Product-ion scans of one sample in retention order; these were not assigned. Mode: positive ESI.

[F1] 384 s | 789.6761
Ion m/z   Int.
===================
184.0741  42
185.0771  5
604.5368  4
648.5062  3
730.4885  1
731.6058  62
746.4798  2
785.5887  100

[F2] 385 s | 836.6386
Ion m/z   Int.
===================
184.0738  21
185.0769  5
186.0782  2
341.3053  1
651.5341  100
695.4974  5
731.6056  12
735.5695  2
785.5860  8
789.5233  9
789.6346  2
833.9391  1

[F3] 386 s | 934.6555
Ion m/z   Int.
===================
184.0740  91
655.5656  100
840.5742  62
931.6472  5

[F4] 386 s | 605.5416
Ion m/z   Int.
===================
57.0731   3
117.0097  39
135.1196  3
165.0323  3
291.1118  3
347.1645  5
347.1801  4
575.3047  100
603.3975  3
605.5473  93

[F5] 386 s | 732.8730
Ion m/z   Int.
===================
86.0986   1
125.0009  3
184.0745  100
185.0771  25
575.3039  3
605.3177  7
605.5503  2
714.6017  7
730.2772  4

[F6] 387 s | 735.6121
Ion m/z   Int.
===================
86.0983   4
104.1083  1
125.0011  9
166.0641  2
184.0740  100
184.8571  8
184.9694  4
185.0757  48
186.1741  1
478.3290  3
479.3337  3
496.3412  4
497.3457  6
552.5078  3
733.2329  17

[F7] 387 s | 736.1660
Ion m/z   Int.
===================
86.0985   2
125.0008  4
184.0742  100
185.0769  28
186.0789  7
497.3437  1
734.2286  2

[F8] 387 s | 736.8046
Ion m/z   Int.
===================
86.0986   2
125.0006  5
184.0740  100
184.9623  2
185.0762  46
186.0779  26
479.3325  1
480.3340  1
497.3424  2
498.3469  2
553.5105  1
734.2307  9

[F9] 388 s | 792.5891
Ion m/z   Int.
===================
184.0738  31
339.2913  1
607.5535  3
625.5190  18
650.5233  1
651.5330  37
713.4573  1
734.5695  98
766.5576  17
772.4964  2
772.5800  25
792.5828  100

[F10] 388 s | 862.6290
Ion m/z   Int.
===================
184.0733  21
185.0742  1
631.5558  1
631.5815  1
651.5311  8
675.5323  100
734.5694  24
766.5447  1
772.5959  1
786.4542  1
786.4881  3
792.5797  21
806.5643  20
816.5522  80
846.5983  13
862.6256  76

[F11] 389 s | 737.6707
Ion m/z   Int.
===================
125.0014  2
184.0744  100
185.0773  39
186.0790  28
187.0811  5
731.6074  2
732.6107  46
735.2258  6

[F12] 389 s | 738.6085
Ion m/z   Int.
===================
125.0019  2
184.0744  100
185.0775  45
186.0790  43
187.0815  10
736.2307  2

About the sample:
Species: Mus musculus
Sex: male
Method: QTOF positive mode
Time: 1 year old
Material: retinal tissue
Project: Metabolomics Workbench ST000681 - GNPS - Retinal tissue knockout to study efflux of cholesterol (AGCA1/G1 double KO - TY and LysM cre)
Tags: Metabolomics Workbench, ST000681, MS analysis
MassIVE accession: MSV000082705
